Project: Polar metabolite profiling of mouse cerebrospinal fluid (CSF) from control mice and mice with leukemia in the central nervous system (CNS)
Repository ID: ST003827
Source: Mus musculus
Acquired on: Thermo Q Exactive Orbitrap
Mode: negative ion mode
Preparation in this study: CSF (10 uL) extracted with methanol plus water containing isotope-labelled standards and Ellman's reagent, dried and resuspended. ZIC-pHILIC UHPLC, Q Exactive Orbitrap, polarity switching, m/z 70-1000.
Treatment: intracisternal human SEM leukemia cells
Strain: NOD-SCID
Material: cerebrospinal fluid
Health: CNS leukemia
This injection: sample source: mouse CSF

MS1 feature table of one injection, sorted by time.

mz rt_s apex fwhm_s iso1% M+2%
352.863 1029 1.7e6 28 - -
560.318 1029 1.4e6 28 - -
458.827 1029 9.0e5 19 - -
362.892 1031 2.7e6 38 - -
336.901 1031 2.6e6 38 - -
189.943 1031 1.6e6 41 - -
468.856 1031 1.6e6 36 - -
392.855 1031 1.4e6 30 - -
150.963 1031 1.3e6 49 - -
825.231 1031 1.3e6 19 - -
182.923 1031 8.1e5 32 - -
74.962 1031 6.9e5 27 - -
343.897 1031 6.1e5 29 - -
498.820 1031 5.1e5 24 - -
643.799 1031 4.6e5 5 - -
348.388 1033 4.3e6 32 - -
256.927 1033 3.5e6 40 - -
296.920 1033 3.1e6 40 5 -
400.841 1033 1.1e6 35 - -
334.876 1033 1.0e6 39 - -
84.991 1033 8.6e5 46 - -
586.819 1033 7.4e5 8 - -
792.746 1033 6.3e5 25 - -
268.910 1033 5.5e5 38 - -
655.291 1033 4.7e5 8 - -
205.966 1034 1.4e6 24 - -
162.967 1034 1.3e6 16 - -
707.774 1034 1.2e6 25 - -
696.778 1034 1.0e6 19 - -
277.925 1034 1.0e6 36 - -
898.210 1034 9.9e5 24 - -
453.851 1035 4.2e6 28 - -
908.712 1036 4.8e6 27 12 7
484.851 1036 4.6e6 36 - -
877.713 1036 3.7e6 27 - -
864.723 1036 3.1e6 29 - -
402.885 1036 2.4e6 35 - -
526.829 1036 2.4e6 25 - -
845.229 1036 1.3e6 21 - -
772.250 1036 1.3e6 25 74 -
873.383 1036 1.2e6 19 - -
100.002 1036 1.2e6 27 - -
792.245 1036 1.2e6 24 - -
692.786 1036 1.2e6 32 14 -
789.408 1036 1.2e6 21 - -
70.030 1036 1.1e6 10 - -
389.878 1036 7.9e5 19 - -
813.738 1036 7.4e5 24 - -
917.703 1036 5.1e5 17 - -
204.971 1036 5.1e5 33 - -
951.193 1036 4.9e5 6 - -
103.412 1036 4.8e5 27 - -
272.922 1037 5.5e6 40 - -
579.812 1037 5.4e6 26 12 -
791.744 1037 5.0e6 27 - -
844.727 1037 4.7e6 25 - -
368.384 1037 4.1e6 29 - -
897.708 1037 4.0e6 25 12 -
401.370 1037 3.8e6 32 11 -
124.002 1037 3.5e6 35 - -
758.758 1037 3.1e6 29 - -
402.873 1037 2.7e6 36 - -
802.745 1037 2.0e6 29 - -
547.828 1037 1.8e6 32 - -
983.677 1037 1.6e6 24 - -
134.973 1037 1.1e6 49 - -
508.835 1037 1.0e6 34 - -
683.444 1037 9.7e5 24 - -
601.807 1037 9.4e5 13 - -
156.955 1037 9.3e5 29 - -
91.639 1037 8.5e5 29 - -
183.984 1037 8.2e5 22 - -
356.905 1037 7.0e5 15 - -
91.638 1037 6.6e5 29 - -
103.413 1037 5.1e5 27 - -
353.978 1037 5.0e5 7 - -
315.402 1037 4.9e5 16 - -
919.702 1037 4.6e5 14 - -
686.281 1039 1.5e6 25 - -
378.887 1039 1.1e6 36 - -
652.792 1039 5.2e6 31 12 45
666.283 1039 1.9e6 24 - -
950.692 1039 1.8e6 25 - -
311.930 1039 1.1e6 19 - -
760.758 1039 1.0e6 25 - -
161.976 1039 9.9e5 21 - -
190.944 1039 9.9e5 38 - -
895.373 1039 9.0e5 16 - -
732.095 1039 8.6e5 16 - -
377.903 1039 7.2e5 19 32 -
878.714 1039 6.9e5 29 - -
102.990 1039 6.7e5 19 - -
400.847 1040 1.0e6 34 - -
145.984 1041 5.8e6 46 - -
480.854 1041 5.0e6 31 7 -
368.885 1041 2.6e6 30 - -
613.301 1041 1.8e6 25 15 -
633.297 1041 1.7e6 25 - -
838.062 1041 1.5e6 16 - -
739.262 1041 1.4e6 27 54 -
860.052 1041 1.3e6 21 - -
167.961 1041 1.1e6 44 - -
767.419 1041 1.0e6 19 - -
548.829 1041 8.8e5 31 - -
246.942 1041 8.5e5 19 - -
228.917 1041 6.1e5 18 - -
387.879 1041 6.0e5 15 - -
845.730 1041 6.0e5 25 - -
931.195 1041 5.8e5 17 - -
124.972 1041 5.6e5 43 - -
508.850 1041 5.2e5 21 - -
334.870 1041 4.7e5 13 - -
96.988 1042 5.2e6 36 - -
295.907 1042 3.7e6 39 - -
230.936 1042 2.6e6 42 - -
348.888 1042 2.5e6 32 - -
271.938 1042 1.5e6 19 - -
228.944 1042 1.1e6 40 - -
878.214 1042 8.1e5 27 - -
101.989 1042 7.5e5 40 - -
454.352 1042 6.4e5 3 - -
314.900 1044 5.6e6 32 7 -
441.865 1044 3.2e6 35 - -
507.836 1044 2.2e6 35 - -
295.405 1044 1.4e6 29 - -
270.929 1044 1.2e6 30 - -
165.973 1044 1.2e6 22 - -
866.722 1044 1.1e6 22 - -
334.880 1044 1.0e6 35 - -
560.819 1044 9.2e5 30 - -
590.816 1044 8.9e5 29 - -
754.087 1044 8.8e5 22 - -
749.766 1044 8.4e5 13 - -
633.797 1044 8.3e5 25 - -
580.314 1044 8.1e5 24 - -
574.821 1044 7.1e5 29 - -
185.972 1044 5.4e5 27 - -
226.018 1045 5.9e6 99 - -
296.908 1045 1.7e6 38 - -
442.865 1045 1.7e6 35 - -
162.953 1045 1.4e6 36 - -
719.266 1045 1.3e6 29 - -
686.781 1045 1.0e6 17 - -
248.013 1045 9.9e5 25 - -
294.887 1045 7.2e5 41 - -
182.041 1045 6.5e5 22 - -
334.913 1045 5.9e5 32 - -
400.891 1045 5.2e5 17 - -
354.893 1045 4.8e5 8 - -
190.955 1047 3.9e6 48 - -
121.070 1047 2.1e6 48 - -
970.687 1047 1.7e6 29 - -
230.947 1047 9.5e5 10 - -
294.921 1047 8.3e5 39 - -
334.918 1047 7.2e5 36 - -
171.960 1047 6.6e5 43 - -
168.962 1047 6.3e5 43 - -
855.731 1047 5.6e5 22 - -
70.030 1048 1.6e6 38 - -
885.699 1048 9.2e5 16 - -
335.398 1048 8.6e5 10 - -
693.766 1050 1.4e6 16 - -
832.716 1050 9.1e5 13 - -
88.040 1050 7.8e5 49 - -
228.941 1050 7.4e5 5 - -
225.969 1050 5.0e5 5 - -
938.679 1050 4.7e5 16 - -
726.751 1052 1.6e6 14 - -
129.019 1052 1.4e6 8 - -
779.734 1052 9.4e5 16 - -
168.973 1052 5.0e5 46 - -
228.923 1053 1.3e6 35 - -
587.799 1053 8.9e5 14 20 -
124.002 1055 2.5e6 19 - -
640.782 1055 1.6e6 15 - -
852.716 1055 9.1e5 14 - -
799.731 1055 8.6e5 16 - -
260.952 1055 6.4e5 8 - -
227.966 1055 4.9e5 13 - -
673.770 1056 1.5e6 16 25 -
376.372 1056 4.9e5 11 - -
355.873 1056 5.4e6 17 11 -
375.870 1056 4.5e6 17 - -
628.773 1056 4.4e6 19 10 -
562.800 1056 4.1e6 19 10 12
734.738 1056 2.0e6 17 - -
620.786 1056 1.9e6 15 - -
946.670 1056 1.8e6 16 - -
746.747 1056 1.3e6 16 - -
567.803 1056 1.3e6 19 - -
162.968 1056 1.0e6 10 - -
461.838 1056 8.8e5 17 35 -
188.956 1056 6.8e5 44 - -
575.790 1056 6.3e5 13 - -
438.930 1056 6.1e5 19 - -
754.735 1056 6.0e5 10 - -
905.695 1056 5.9e5 14 - -
880.697 1056 5.5e5 13 - -
409.357 1058 5.9e5 14 - -
522.807 1058 5.8e6 20 - -
840.705 1058 3.4e6 17 - -
129.019 1058 1.5e6 6 - -
342.884 1058 8.7e5 19 18 -
288.896 1058 7.7e5 24 - -
356.375 1058 6.7e5 12 - -
302.891 1058 5.6e5 11 - -
156.955 1058 5.4e5 5 - -
457.839 1058 5.2e5 15 - -
351.874 1058 5.1e5 21 - -
701.753 1060 5.3e5 10 - -
668.765 1061 9.3e5 19 7 -
105.019 1061 3.9e6 6 - -
418.841 1061 1.1e6 18 - -
500.825 1061 8.8e5 20 13 -
180.932 1061 5.7e5 27 - -
376.870 1061 5.3e5 14 - -
578.774 1062 6.8e5 16 - -
257.982 1063 1.1e6 4 9 -
206.912 1063 9.9e5 27 - -
416.948 1063 8.6e5 8 16 -
259.985 1063 6.0e5 19 - -
750.714 1063 5.4e5 21 - -
284.899 1064 1.6e6 22 - -
145.014 1064 1.4e6 17 - -
472.809 1064 1.2e6 19 - -
363.860 1064 9.1e5 17 26 -
352.869 1064 7.7e5 15 - -
856.679 1064 7.2e5 18 - -
644.747 1064 7.1e5 19 - -
417.846 1064 7.0e5 19 - -
245.909 1064 4.9e5 18 - -
538.780 1066 1.0e6 19 - -
432.817 1066 2.0e6 18 - -
383.857 1066 6.4e5 17 27 -
227.022 1066 5.8e5 63 - -
246.904 1068 1.2e6 22 - -
161.958 1068 4.7e5 24 - -
366.845 1069 1.8e6 21 4 13
326.852 1071 1.8e6 21 7 -
138.942 1072 3.4e6 27 - -
260.880 1072 1.7e6 20 4 -
200.942 1072 6.2e5 30 - -
182.931 1074 3.8e6 27 - -
116.960 1074 3.3e6 21 - -
220.887 1074 1.7e6 18 - -
95.986 1074 1.5e6 31 - -
160.950 1074 1.3e6 34 - -
72.970 1074 5.2e5 29 - -
139.976 1076 2.6e6 27 - -
145.014 1079 1.3e6 13 - -
129.019 1082 2.1e6 21 - -
306.986 1082 1.5e6 5 11 8
99.009 1082 1.1e6 29 - -
257.982 1082 1.1e6 3 14 7
364.991 1082 6.4e5 3 24 13
129.019 1095 1.9e6 8 - -
75.009 1097 1.3e6 10 - -
89.024 1098 3.2e6 106 - -
145.014 1098 1.7e6 26 - -
306.986 1098 1.7e6 4 12 12
362.994 1098 1.0e6 5 - -
364.991 1098 6.7e5 5 - -
257.982 1098 6.7e5 4 15 7
426.938 1098 6.5e5 4 14 14
96.970 1100 1.1e6 8 - -
257.982 1105 7.6e5 3 14 -
129.019 1106 1.9e6 33 - -
306.986 1108 1.6e6 3 - -
396.961 1108 1.4e6 3 - -
257.982 1108 8.4e5 3 - -
416.948 1108 4.8e5 3 17 8
94.993 1110 7.1e5 46 - -
364.991 1113 6.4e5 3 - -
257.982 1113 5.8e5 4 - -
426.938 1113 5.5e5 4 - -
75.009 1121 1.4e6 24 - -
307.989 1133 4.7e5 4 6 -
75.009 1134 1.3e6 42 - -
362.994 1136 4.1e6 3 14 94
426.938 1136 3.3e6 3 17 14
257.982 1136 3.3e6 3 12 27
275.013 1136 2.8e6 3 13 5
416.948 1136 1.0e6 3 19 7
152.989 1136 5.9e5 13 17 24
276.988 1136 5.4e5 3 - -
138.986 1136 5.0e5 10 - -
350.976 1136 4.7e5 3 17 -
306.986 1141 4.7e6 3 11 8
362.994 1141 2.3e6 3 15 104
257.982 1141 2.1e6 3 12 28
275.013 1141 1.6e6 3 - -
426.938 1141 1.5e6 3 17 14
416.948 1141 8.6e5 3 - -
123.056 1151 6.8e5 116 - -
96.970 1154 1.2e6 77 - -
306.986 1157 1.8e6 3 12 9
362.994 1157 1.3e6 3 15 80
275.013 1157 7.6e5 4 14 -
426.938 1157 7.6e5 3 15 14
257.982 1157 5.8e5 2 15 12
416.948 1157 5.1e5 3 18 5
129.019 1160 1.9e6 54 - -
99.009 1160 9.7e5 54 - -
75.009 1177 1.3e6 57 - -
99.009 1198 7.7e5 23 - -
129.019 1200 1.7e6 11 - -
96.970 1200 1.2e6 25 - -
96.970 1211 1.1e6 13 - -
88.004 1211 7.5e5 26 - -
129.019 1213 1.7e6 10 - -
148.062 1213 7.7e5 54 - -
80.965 1219 7.9e5 158 - -
96.970 1224 1.2e6 11 - -
129.019 1229 1.6e6 11 - -
75.009 1234 1.3e6 16 - -
100.986 1234 9.8e5 8 - -
129.019 1237 1.6e6 13 - -
129.019 1250 1.6e6 11 - -
123.056 1252 6.5e5 41 - -
94.993 1253 1.2e6 136 - -
100.986 1257 8.5e5 15 - -
